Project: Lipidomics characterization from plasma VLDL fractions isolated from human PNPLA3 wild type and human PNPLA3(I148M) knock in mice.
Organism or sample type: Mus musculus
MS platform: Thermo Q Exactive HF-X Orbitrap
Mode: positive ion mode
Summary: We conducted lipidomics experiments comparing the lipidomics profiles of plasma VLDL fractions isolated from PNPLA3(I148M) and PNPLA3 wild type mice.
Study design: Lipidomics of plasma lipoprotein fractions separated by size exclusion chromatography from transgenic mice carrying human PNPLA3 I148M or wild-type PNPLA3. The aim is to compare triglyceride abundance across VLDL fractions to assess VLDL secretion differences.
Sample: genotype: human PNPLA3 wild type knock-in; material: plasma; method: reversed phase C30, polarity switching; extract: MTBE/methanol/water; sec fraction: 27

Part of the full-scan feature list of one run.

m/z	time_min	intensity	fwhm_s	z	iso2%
478.3297	3.15	5.8e5	6	1	-
224.9694	3.15	3.6e5	12	-	-
540.3780	3.15	2.2e5	5	-	-
306.3003	3.15	2.2e5	23	-	-
288.1602	3.15	1.9e5	11	-	-
493.0347	3.15	1.8e5	6	-	-
301.4877	3.15	1.7e5	14	-	-
318.1891	3.16	2.5e5	8	-	-
224.9651	3.16	2.5e5	18	-	-
1013.6545	3.16	2.3e5	5	-	-
339.1389	3.16	1.7e5	12	-	-
312.3260	3.17	4.9e5	7	-	-
496.4076	3.17	2.8e5	9	3	-
586.3090	3.17	2.3e5	10	-	-
281.1721	3.17	1.7e5	17	-	-
485.4679	3.19	2.5e5	5	-	-
487.3531	3.22	4.0e5	9	-	-
580.3614	3.22	3.9e5	25	-	-
551.3815	3.33	1.1e6	9	1	-
268.2998	3.34	5.7e5	8	1	-
469.3136	3.34	3.6e5	9	1	-
652.4179	3.34	1.8e5	13	-	-
594.3773	3.36	5.3e5	20	1	-
548.3718	3.36	1.9e5	10	-	-
242.2478	3.36	1.8e5	10	-	-
522.3930	3.39	3.6e5	11	-	-
632.4733	3.40	2.3e5	8	1	-
297.2401	3.45	3.1e5	10	1	-
588.4478	3.48	4.6e5	9	1	-
486.3465	3.48	2.7e5	8	-	-
355.9343	3.50	7.3e5	269	-	-
480.3090	3.51	6.8e5	9	1	-
544.4215	3.53	9.8e5	8	1	8
674.4399	3.53	1.8e5	21	-	-
415.4260	3.54	4.8e5	14	1	-
420.3323	3.56	3.2e5	16	1	-
425.2875	3.56	2.7e5	15	-	-
684.4456	3.57	7.9e5	13	1	-
540.3668	3.57	2.3e5	9	1	-
620.3931	3.60	2.1e5	19	1	-
439.3418	3.62	2.9e5	7	-	-
654.3328	3.65	1.0e6	14	1	8
637.3060	3.65	3.6e5	13	1	-
548.3719	3.66	1.1e6	11	1	7
417.2978	3.68	4.2e5	7	1	-
480.3453	3.69	3.6e5	11	1	-
722.4612	4.05	1.7e5	15	1	-
358.3680	4.09	8.9e5	8	1	-
536.3717	4.09	4.0e5	14	1	-
666.4349	4.09	2.3e5	12	1	-
300.2897	4.17	4.1e5	10	1	-
371.1014	4.18	1.8e5	22	-	-
312.3625	4.20	5.2e5	10	1	-
554.1768	4.20	3.3e5	14	-	-
407.2558	4.20	1.8e5	10	-	-
698.4614	4.38	2.2e5	11	1	-
314.3418	4.42	3.4e5	8	-	-
346.0559	4.42	1.7e5	224	-	-
428.3736	4.44	5.5e5	10	1	-
546.3536	4.45	2.5e5	11	1	-
550.3875	4.60	2.4e5	12	1	-
482.3247	4.69	1.7e5	10	-	-
270.3155	4.71	1.7e5	8	-	-
541.4510	4.82	3.0e5	202	-	-
608.3240	4.82	1.9e5	11	1	-
524.4721	4.84	1.8e5	7	-	-
252.1807	4.84	1.7e5	6	-	-
355.3036	4.87	2.5e5	11	-	-
676.4550	4.87	2.1e5	20	-	-
442.0008	4.87	1.7e5	7	-	-
562.3271	4.88	3.4e5	6	-	-
1047.7354	4.88	3.1e5	6	1	-
543.8472	4.88	2.0e5	6	-	-
224.9630	4.88	1.9e5	14	-	-
723.6014	4.88	1.7e5	12	-	-
507.3656	4.90	2.0e5	10	-	-
506.3603	4.91	3.4e5	12	-	-
325.2713	4.99	4.5e5	9	1	-
223.0700	5.05	3.3e5	9	-	-
457.3053	5.05	1.9e5	6	-	-
622.4086	5.18	3.5e5	26	-	-
364.3422	5.20	2.7e5	207	-	-
538.3874	5.53	6.4e5	17	1	-
209.1537	5.57	2.9e5	173	-	-
226.1803	5.59	6.4e5	52	1	-
431.3846	5.60	2.8e5	13	1	-
510.3923	5.91	5.5e5	11	1	-
520.4214	6.01	2.4e5	6	-	-
628.1954	6.07	3.9e5	15	-	-
629.1961	6.07	2.6e5	14	1	-
339.2870	6.09	5.9e5	9	1	-
317.3051	6.10	1.9e5	9	-	-
244.1909	6.16	5.7e5	17	1	-
328.3211	6.31	5.3e5	9	1	-
223.0701	6.52	1.1e6	6	-	-
430.3643	6.52	3.4e5	27	-	-
269.0647	6.52	2.5e5	28	-	-
433.3050	6.52	2.1e5	6	-	-
338.1079	6.54	3.5e5	28	-	-
703.5409	6.57	2.8e5	50	1	-
341.3526	6.60	2.0e5	8	-	-
336.3108	6.62	3.3e5	433	-	-
717.6126	6.63	2.1e5	48	-	-
250.1778	6.65	5.8e5	341	-	-
474.3906	6.65	4.9e5	35	1	-
406.3293	6.65	4.8e5	99	1	-
225.0655	6.65	4.3e5	6	-	-
459.3205	6.65	3.2e5	5	-	-
350.2665	6.65	2.5e5	94	-	-
354.3367	6.65	2.3e5	134	-	-
875.7567	6.65	2.2e5	7	1	-
374.3029	6.65	2.2e5	26	-	-
747.5666	6.65	2.0e5	49	-	-
205.0596	6.65	1.8e5	5	-	-
233.0544	6.65	1.7e5	5	-	-
408.3086	6.66	9.6e5	149	1	-
759.6734	6.66	3.5e5	10	-	-
552.4029	6.66	3.4e5	14	1	-
761.6924	6.66	3.4e5	7	1	-
747.6830	6.66	3.0e5	49	1	-
585.4774	6.66	2.8e5	88	-	-
336.3258	6.66	2.3e5	100	-	-
786.6852	6.66	2.0e5	12	-	-
517.2568	6.66	2.0e5	19	-	-
443.1831	6.66	1.8e5	21	-	-
678.4712	6.68	1.1e6	11	1	11
739.5741	6.68	5.7e5	48	1	-
352.3210	6.68	3.9e5	69	1	-
722.5894	6.68	3.7e5	113	-	-
384.3472	6.68	3.6e5	107	1	-
732.5473	6.68	2.9e5	57	-	-
366.1394	6.68	2.3e5	28	-	-
363.3106	6.68	2.2e5	56	-	-
743.6415	6.68	1.7e5	5	-	-
614.4845	6.69	1.1e6	252	-	-
483.4089	6.69	4.4e5	243	1	-
760.6657	6.69	3.8e5	12	-	-
497.4245	6.69	2.5e5	194	-	-
601.4720	6.69	2.0e5	49	-	-
408.3685	6.71	4.9e5	236	-	-
716.5523	6.74	3.3e5	201	-	-
790.5900	6.74	3.0e5	85	-	-
740.4869	6.74	2.1e5	11	-	-
392.3734	6.75	2.8e5	8	-	-
375.3469	6.75	2.5e5	7	-	-
377.3262	6.77	3.4e5	405	-	-
380.3373	6.80	4.8e5	534	-	-
689.5248	6.80	1.7e5	103	-	-
540.4476	6.81	8.6e5	199	-	-
452.3949	6.81	6.8e5	224	-	-
454.2930	6.81	5.7e5	8	1	-
644.4950	6.81	5.3e5	130	-	-
615.4879	6.81	4.1e5	227	-	-
429.2402	6.81	2.8e5	9	-	-
803.5445	6.81	2.0e5	7	-	-
628.5001	6.82	6.7e5	202	1	-
672.5262	6.82	5.2e5	205	-	-
571.4617	6.82	4.4e5	237	-	-
282.2792	6.82	3.5e5	468	-	-
436.3421	6.82	3.2e5	8	1	-
479.3484	6.82	3.1e5	9	1	-
333.2999	6.82	2.8e5	342	-	-
702.4712	6.84	1.8e5	8	-	-
645.4985	6.85	2.1e5	56	-	-
584.4739	6.88	7.8e5	201	-	-
600.4687	6.88	6.0e5	277	-	-
658.5107	6.90	9.4e5	234	-	-
556.4426	6.90	7.0e5	278	1	-
760.5789	6.90	2.4e5	98	-	-
393.2980	6.93	8.6e5	6	1	-
371.3156	6.93	4.3e5	7	-	-
496.4212	6.94	7.9e5	206	-	-
688.5212	6.94	3.9e5	51	-	-
388.3423	6.94	2.3e5	7	-	-
578.4188	6.96	4.0e5	10	1	-
439.3827	6.96	3.5e5	428	-	-
673.5297	6.96	2.0e5	200	-	-
271.2267	6.99	2.0e5	179	-	-
717.5563	7.07	1.7e5	61	-	-
395.3561	7.10	2.5e5	228	-	-
319.2843	7.10	1.9e5	152	-	-
443.3346	7.13	2.1e5	64	-	-
494.4421	7.13	2.0e5	9	-	-
725.6881	7.18	3.3e5	42	1	-
666.6018	7.18	2.0e5	33	-	-
451.4190	7.18	1.7e5	6	-	-
700.6077	7.19	5.2e5	100	-	-
229.1993	7.19	2.6e5	158	-	-
369.3510	7.19	2.0e5	9	-	-
721.5859	7.22	8.1e5	114	-	-
450.4156	7.22	6.4e5	8	-	-
433.3891	7.22	2.9e5	8	-	-
392.3735	7.22	2.0e5	7	-	-
420.3683	7.22	1.8e5	112	-	-
455.3754	7.22	1.7e5	26	-	-
769.7146	7.27	1.9e5	45	-	-
699.6044	7.28	1.0e6	101	-	-
705.6391	7.28	4.9e5	43	-	-
746.6761	7.30	5.1e5	42	-	-
665.5977	7.30	3.7e5	46	-	-
